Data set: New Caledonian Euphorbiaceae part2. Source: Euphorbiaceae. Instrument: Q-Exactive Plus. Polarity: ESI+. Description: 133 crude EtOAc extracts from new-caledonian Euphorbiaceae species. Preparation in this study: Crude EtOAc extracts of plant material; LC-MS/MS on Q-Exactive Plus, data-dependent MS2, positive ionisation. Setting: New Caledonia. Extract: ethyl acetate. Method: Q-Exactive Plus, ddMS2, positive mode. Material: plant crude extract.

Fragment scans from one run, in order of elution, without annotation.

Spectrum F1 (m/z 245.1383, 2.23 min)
55.019/29
55.055/240
57.034/223
67.055/147
69.034/68
69.071/57
79.055/78
81.070/83
83.050/42
83.086/310
93.070/45
97.102/999
98.105/33
107.086/237
109.102/38
111.081/23
125.096/883
126.100/36
135.080/76
143.106/27
153.091/42
171.102/113
185.964/36
189.112/209
245.138/72

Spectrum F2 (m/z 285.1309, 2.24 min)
63.986/223
63.990/100
72.937/33
114.092/207
127.992/19
129.971/22
145.083/18
149.000/20
185.998/25
209.875/19
211.082/85
224.928/119
229.092/262
230.092/20
247.103/151
261.043/28
285.131/999

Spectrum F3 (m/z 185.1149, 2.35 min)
61.011/45
64.989/40
71.070/44
79.022/50
103.940/51
114.956/53
116.972/45
117.980/105
127.080/38
134.919/59
153.055/46
158.954/50
166.995/52
174.984/76
185.115/999

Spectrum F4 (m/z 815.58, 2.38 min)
64.156/31
815.582/999

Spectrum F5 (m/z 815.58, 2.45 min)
68.881/7
86.978/6
165.019/7
182.815/7
618.940/8
815.581/999

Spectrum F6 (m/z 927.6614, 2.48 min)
927.661/999

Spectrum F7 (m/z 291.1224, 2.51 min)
128.062/31
129.070/52
131.086/75
141.070/25
143.086/61
153.070/39
157.065/53
159.080/215
161.096/70
170.072/196
171.080/146
173.059/41
187.075/311
188.080/30
189.091/143
198.068/90
199.075/119
204.078/109
216.078/276
217.085/82
219.102/51
221.117/49
231.101/731
232.105/54
247.096/34
249.112/999
250.115/81
291.122/353

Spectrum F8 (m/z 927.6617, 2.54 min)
927.661/999

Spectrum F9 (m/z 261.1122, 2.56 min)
131.085/58
141.070/91
157.065/48
158.073/30
159.081/104
169.065/116
170.072/65
174.067/71
175.075/40
186.068/133
187.075/35
189.091/461
189.970/25
190.094/34
191.107/45
192.962/31
201.091/999
202.094/76
207.982/52
219.101/562
220.105/54
261.109/73

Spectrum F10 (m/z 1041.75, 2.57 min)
1040.289/6
1040.745/839
1041.748/999

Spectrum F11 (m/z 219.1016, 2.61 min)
61.011/29
129.070/167
131.049/27
131.085/293
134.956/59
137.060/32
141.070/165
150.951/37
157.011/74
157.065/192
158.072/69
159.007/104
159.080/271
160.052/26
161.096/33
169.065/138
170.072/48
173.060/34
174.067/439
175.075/117
186.067/140
188.083/32
189.091/999
190.094/61
191.107/55
192.962/64
201.091/400
219.101/383

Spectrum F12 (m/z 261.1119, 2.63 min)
131.086/74
141.070/103
157.064/64
159.080/129
169.065/136
170.072/36
174.068/86
175.076/26
186.067/168
187.075/24
189.091/445
190.096/22
191.107/67
192.962/105
201.091/999
202.094/137
219.101/657
220.105/66
261.108/48

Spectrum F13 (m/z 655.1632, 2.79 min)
114.092/108
125.917/48
185.020/44
228.160/64
242.746/47
336.228/48
405.114/99
493.131/999
494.130/46
655.156/105

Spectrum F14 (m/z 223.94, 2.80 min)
55.935/99
58.066/26
61.011/56
62.019/999
71.930/128
72.938/75
85.029/21
87.907/27
89.940/30
90.948/104
93.070/93
105.917/28
118.925/94
121.065/89
134.956/83
136.935/54
137.011/110
146.995/62
150.951/70
151.958/61
155.975/186
156.982/56
165.007/355
165.054/128
177.956/153
178.945/48
196.955/57
200.971/27

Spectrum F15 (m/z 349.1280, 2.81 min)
80.000/20
107.049/36
114.091/156
138.012/21
145.028/27
163.039/90
167.070/999
177.054/46
181.049/341
207.771/22

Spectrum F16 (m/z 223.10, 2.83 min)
55.935/93
61.011/67
62.019/850
71.930/114
72.937/80
89.940/33
90.948/119
93.070/88
105.917/34
118.925/78
121.065/57
134.956/32
135.927/28
136.935/28
137.963/32
145.101/26
150.950/31
155.974/189
156.983/35
159.945/25
165.054/92
177.091/381
177.957/130
178.945/28
195.101/35
200.972/25
205.085/999
206.087/55

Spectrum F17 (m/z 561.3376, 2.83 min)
64.021/238
74.952/15
114.091/26
147.055/15
184.080/16
219.111/19
238.152/125
318.179/101
337.221/104
377.216/18
380.655/17
450.304/87
454.668/15
478.298/21
561.336/999

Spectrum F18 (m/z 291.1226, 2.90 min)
63.970/73
63.974/224
81.070/23
129.070/38
131.085/124
143.086/81
150.128/23
157.065/31
159.080/244
161.096/70
170.072/150
171.080/169
174.066/34
187.075/290
189.091/154
198.067/75
199.075/113
204.078/104
216.078/262
217.084/75
219.102/68
221.118/40
231.101/686
232.105/37
245.081/26
249.112/999
250.115/85
291.123/359

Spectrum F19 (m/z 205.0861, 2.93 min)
84.960/86
115.054/103
117.070/412
118.074/28
145.065/999
146.068/63
155.060/189
161.060/58
173.060/594
174.063/31
190.062/117
205.086/68

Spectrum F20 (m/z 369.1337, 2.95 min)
63.972/324
114.092/75
137.060/237
175.039/80
207.065/90
215.070/92
217.086/41
233.096/42
245.081/180
247.075/36
249.091/230
263.070/79
269.081/36
277.086/999
278.091/156
279.101/38
291.101/72
294.088/306
295.096/116
305.080/483
306.086/41
309.112/448
310.119/300
315.087/167
322.083/187
323.090/70
337.107/343
338.111/39

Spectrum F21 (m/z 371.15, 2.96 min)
107.049/218
131.086/154
137.060/968
159.081/282
167.070/450
175.076/183
187.075/363
217.086/999
233.097/218
241.086/253
247.096/198
249.090/320
261.091/389
277.085/333
278.092/342
281.117/174
285.075/576
293.117/367
300.099/529
306.088/191
307.096/160
309.111/165
313.107/208
321.112/242
323.090/146
326.114/170
338.112/139
353.138/158

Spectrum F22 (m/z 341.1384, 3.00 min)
114.092/77
133.028/82
137.060/999
151.075/70
157.064/82
175.075/274
177.054/98
187.075/382
189.091/242
211.075/162
217.086/132
231.080/159
239.070/291
240.077/90
248.083/118
256.072/97
259.076/111
263.106/310
270.088/317
271.096/409
276.078/173
279.101/153
283.096/171
291.101/732
292.107/116
296.104/88
308.104/127
323.127/112

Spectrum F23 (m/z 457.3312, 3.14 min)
69.070/604
81.070/618
83.086/335
93.070/520
95.086/630
97.101/384
105.070/487
107.086/769
109.101/499
119.086/578
121.101/669
123.117/482
133.101/999
135.117/577
145.101/326
147.117/962
157.101/381
159.117/431
161.132/644
173.132/400
175.148/662
183.116/340
185.133/585
187.147/394
189.164/372
193.122/402
199.148/413
235.169/518

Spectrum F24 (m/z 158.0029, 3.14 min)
55.935/236
72.938/37
73.945/21
74.938/40
78.997/191
88.969/42
89.940/20
90.948/48
97.008/310
106.992/999
107.951/43
114.972/37
115.964/109
116.005/28
117.935/27
117.960/56
125.003/984
125.961/23
128.951/292
135.945/149
146.961/82
153.956/44

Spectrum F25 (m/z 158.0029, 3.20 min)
55.935/227
72.938/40
73.945/23
74.938/43
78.997/194
88.969/33
90.948/50
97.008/301
106.992/961
107.951/42
114.972/30
115.964/118
116.005/24
117.935/22
117.960/49
125.003/999
125.961/27
128.951/275
135.945/139
146.961/73
153.956/47
158.003/22

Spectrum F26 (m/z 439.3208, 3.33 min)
69.070/889
81.070/602
83.086/483
93.070/516
95.086/893
97.065/372
97.101/577
105.070/520
107.086/999
109.101/783
119.086/894
121.101/785
123.117/393
131.086/399
133.101/867
135.117/449
145.101/688
147.117/640
157.101/393
159.117/755
161.096/395
161.132/408
173.132/539
175.148/364
185.133/472
187.148/447
199.148/424
203.143/516

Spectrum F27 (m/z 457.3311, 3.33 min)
64.092/424
69.070/475
81.070/830
83.086/626
93.070/549
95.086/849
97.101/699
105.070/562
107.086/976
109.101/841
119.086/695
121.101/999
123.117/423
131.086/449
133.101/729
135.117/642
145.101/938
147.117/892
157.102/448
159.117/835
161.132/478
163.112/557
173.133/599
175.112/360
175.148/481
185.132/477
187.148/490
221.153/360

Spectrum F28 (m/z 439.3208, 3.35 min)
69.070/840
81.070/626
83.086/593
93.070/455
95.086/999
97.102/738
105.070/458
107.086/935
109.101/774
119.086/885
121.101/971
131.086/568
133.101/818
135.117/495
145.101/795
147.117/775
157.101/465
159.116/741
161.132/621
171.117/584
173.133/711
175.148/517
183.116/450
185.133/577
187.148/567
197.132/433
201.127/553
439.322/454

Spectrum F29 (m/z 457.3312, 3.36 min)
55.055/386
69.071/516
81.070/621
83.086/612
93.070/423
95.086/783
97.102/715
105.070/368
107.086/818
109.101/779
119.086/737
121.101/808
123.117/509
131.085/418
133.101/641
135.117/761
145.101/834
147.117/999
157.101/369
159.116/799
161.133/624
163.111/534
171.116/393
173.132/517
175.148/351
185.132/498
187.148/374
201.164/407

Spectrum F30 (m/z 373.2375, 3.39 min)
63.976/246
81.070/259
93.070/204
95.086/207
105.070/284
107.086/357
109.101/199
119.086/225
121.101/194
131.085/248
133.101/263
135.117/181
143.086/194
145.101/274
147.117/422
159.117/414
161.132/426
175.075/402
183.117/233
189.091/190
227.106/390
229.122/479
241.123/175
243.137/173
294.955/277
319.205/173
337.216/999
355.227/512

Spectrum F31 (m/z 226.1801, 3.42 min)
55.055/239
57.071/209
63.970/314
67.055/275
69.070/332
79.055/157
81.070/676
83.086/816
93.070/281
95.086/636
97.065/175
97.101/510
100.076/147
107.086/450
109.101/123
110.097/120
111.081/202
114.091/161
121.101/397
124.112/180
131.086/151
138.128/126
163.148/606
173.132/154
180.175/999
181.086/241
181.158/147
226.180/314

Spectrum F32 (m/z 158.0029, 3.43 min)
55.935/212
72.938/35
74.938/46
78.998/196
88.969/35
90.948/49
97.008/286
106.992/999
107.951/45
114.972/30
115.964/121
116.005/22
117.935/22
117.960/58
125.003/995
125.961/21
128.951/270
135.945/132
146.961/72
153.956/33

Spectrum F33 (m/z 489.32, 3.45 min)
81.070/85
93.070/109
95.049/999
95.086/300
99.044/130
107.086/353
109.102/347
119.086/325
121.101/300
123.117/78
131.085/96
133.101/287
135.117/142
145.102/135
147.117/136
157.101/80
159.117/123
163.112/88
171.117/94
173.133/274
175.111/119
175.148/109
183.116/104
187.148/94
189.127/102
189.164/117
199.147/80
211.147/95

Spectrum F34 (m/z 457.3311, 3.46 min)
55.055/366
69.070/589
81.070/481
83.086/494
93.070/373
95.086/901
97.101/639
105.070/405
107.086/995
109.101/903
119.086/769
121.101/999
123.117/472
133.101/896
135.117/667
137.096/295
145.101/719
147.117/831
149.096/304
159.117/825
161.132/500
163.111/616
173.132/517
175.112/371
175.148/375
177.127/317
185.132/349
203.143/305

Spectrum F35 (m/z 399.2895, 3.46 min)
57.071/134
69.070/155
71.086/139
81.070/202
83.086/166
93.070/288
95.050/125
95.086/365
97.102/305
105.070/251
107.086/430
109.101/431
119.086/412
121.101/349
123.117/156
133.101/269
135.117/303
137.096/398
145.101/510
147.117/199
149.096/274
159.117/216
161.096/465
161.133/132
163.112/999
175.111/217
177.128/154
381.277/135

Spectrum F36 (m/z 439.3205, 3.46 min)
63.978/584
69.070/548
81.070/483
83.086/384
93.070/382
95.086/884
97.102/534
105.070/377
107.086/870
109.101/716
119.086/609
121.101/928
123.117/406
133.101/777
135.117/486
145.101/689
147.117/679
159.117/999
161.096/511
161.132/479
163.112/388
171.117/467
173.132/698
175.148/394
185.132/458
187.148/422
201.127/569
439.322/494

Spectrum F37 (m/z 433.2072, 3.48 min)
55.055/65
83.050/87
83.086/29
101.060/28
111.044/215
113.060/28
127.076/58
129.055/34
155.070/999
156.074/44
173.081/190
217.107/88

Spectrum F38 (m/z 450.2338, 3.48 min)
55.055/33
63.961/27
63.965/67
83.050/32
83.086/23
107.086/24
111.044/122
127.076/35
133.101/20
155.070/999
156.074/52
159.117/22
173.081/276
217.107/145
261.134/25
389.179/39
433.208/64

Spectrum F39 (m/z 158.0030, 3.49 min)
55.935/188
63.003/21
63.973/26
72.938/36
74.938/49
78.998/192
88.969/30
90.948/46
97.008/262
106.992/999
107.951/37
114.972/32
115.964/115
117.935/25
117.960/51
125.003/851
128.951/227
135.945/121
146.961/59
153.956/34

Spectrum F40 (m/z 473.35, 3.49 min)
69.070/519
81.070/484
93.070/393
95.086/684
105.070/515
107.086/786
109.101/507
119.086/926
121.101/796
131.085/458
133.101/999
134.105/438
135.117/662
145.101/898
147.117/812
148.120/435
157.101/519
159.117/541
161.132/596
171.117/413
173.132/525
175.148/901
176.152/660
185.133/470
187.148/566
188.152/453
199.148/394
200.151/399

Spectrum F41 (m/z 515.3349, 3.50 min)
64.985/16
497.324/431
498.326/71
515.334/999

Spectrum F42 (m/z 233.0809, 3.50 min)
128.062/53
129.070/493
131.086/136
145.065/54
146.072/42
155.049/86
157.065/230
158.072/131
160.052/38
161.059/33
161.096/62
172.052/38
173.059/86
173.133/28
174.067/999
175.075/344
183.044/45
187.075/770
188.079/61
189.091/765
190.094/52
201.054/63
203.071/32
205.049/185
205.085/28
215.070/441
216.074/41
233.080/333

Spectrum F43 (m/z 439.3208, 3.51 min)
69.070/349
81.070/508
83.086/420
93.070/547
95.086/821
97.101/496
105.070/493
107.086/999
109.101/769
119.086/769
121.101/821
123.117/370
131.086/400
133.101/848
135.117/763
145.101/969
147.117/970
157.101/463
159.117/906
161.133/621
171.117/388
173.132/559
175.148/440
185.133/746
187.148/439
199.148/423
201.127/358
203.143/361

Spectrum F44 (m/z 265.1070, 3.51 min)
63.951/266
81.070/22
129.070/144
131.086/29
142.951/49
143.085/64
155.049/78
157.065/106
158.072/32
161.059/23
174.067/377
175.075/332
183.044/21
187.075/922
188.083/285
189.091/457
190.095/27
201.054/66
203.070/124
205.049/158
215.070/999
216.074/72
233.081/508
234.086/21
247.096/114

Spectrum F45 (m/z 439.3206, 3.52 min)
63.947/631
63.951/383
81.070/436
83.086/398
93.070/400
95.086/890
97.101/434
105.070/376
107.086/740
109.102/583
119.086/638
121.065/653
121.101/902
123.117/434
131.086/412
133.101/930
135.117/459
145.101/790
147.117/999
159.117/769
161.132/620
171.116/436
173.133/643
175.148/458
185.132/641
187.148/539
199.148/378
203.143/461

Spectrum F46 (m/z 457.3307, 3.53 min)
63.976/686
75.045/400
81.070/473
83.086/452
93.070/440
95.086/809
97.101/415
105.070/371
107.086/891
109.101/669
119.086/846
121.101/999
123.081/566
133.101/943
135.117/496
137.096/364
145.101/669
147.117/706
159.117/808
161.096/421
161.132/484
171.117/552
173.132/733
175.112/428
175.148/368
185.133/451
187.148/450
189.127/452

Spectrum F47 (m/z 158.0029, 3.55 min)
55.935/200
64.039/23
72.938/37
74.938/48
78.997/200
88.969/36
89.940/20
90.948/46
97.008/302
106.992/999
107.951/40
114.972/35
115.964/132
117.935/20
117.960/61
125.003/999
125.961/20
128.951/253
130.008/21
133.975/24
135.945/128
146.961/72
153.956/42

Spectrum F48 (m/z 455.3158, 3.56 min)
81.070/466
93.070/354
95.086/705
97.101/422
107.086/801
109.101/606
119.086/854
121.101/858
123.117/420
133.101/999
135.117/426
137.096/447
145.101/607
147.117/708
149.096/472
157.101/659
159.117/979
161.132/708
171.116/507
173.132/494
175.148/372
185.132/563
187.148/381
197.132/340
199.148/555
201.128/380
201.164/344
397.273/426

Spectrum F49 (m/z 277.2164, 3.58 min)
55.018/200
55.055/249
67.055/510
69.070/272
71.086/267
79.055/491
81.070/717
83.086/279
91.055/281
93.070/999
95.086/460
97.065/172
99.081/165
105.070/282
107.086/657
109.101/294
111.081/305
119.086/311
121.101/478
133.101/345
135.117/565
145.101/159
147.117/289
149.132/326
161.132/263
163.112/150
165.127/152
277.216/609

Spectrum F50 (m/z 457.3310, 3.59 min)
64.053/425
81.070/498
93.070/466
95.086/999
97.102/450
105.070/419
107.086/799
109.102/796
119.086/809
121.101/826
123.081/607
123.117/366
133.101/844
135.117/574
137.096/505
145.101/677
147.117/733
157.101/489
159.117/827
161.133/552
171.117/471
173.133/562
185.132/450
187.148/364
189.127/373
201.128/369
201.163/412
203.143/393

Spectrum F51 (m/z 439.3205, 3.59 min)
63.971/559
81.071/457
83.086/345
95.086/831
105.070/425
107.086/816
109.101/675
119.086/792
121.101/796
131.086/433
133.101/999
135.117/607
143.086/468
145.101/971
147.117/753
157.101/548
159.117/925
161.133/872
171.117/450
173.133/711
175.112/398
185.133/481
187.148/448
199.148/365
201.127/492
201.164/441
203.143/637
439.325/381
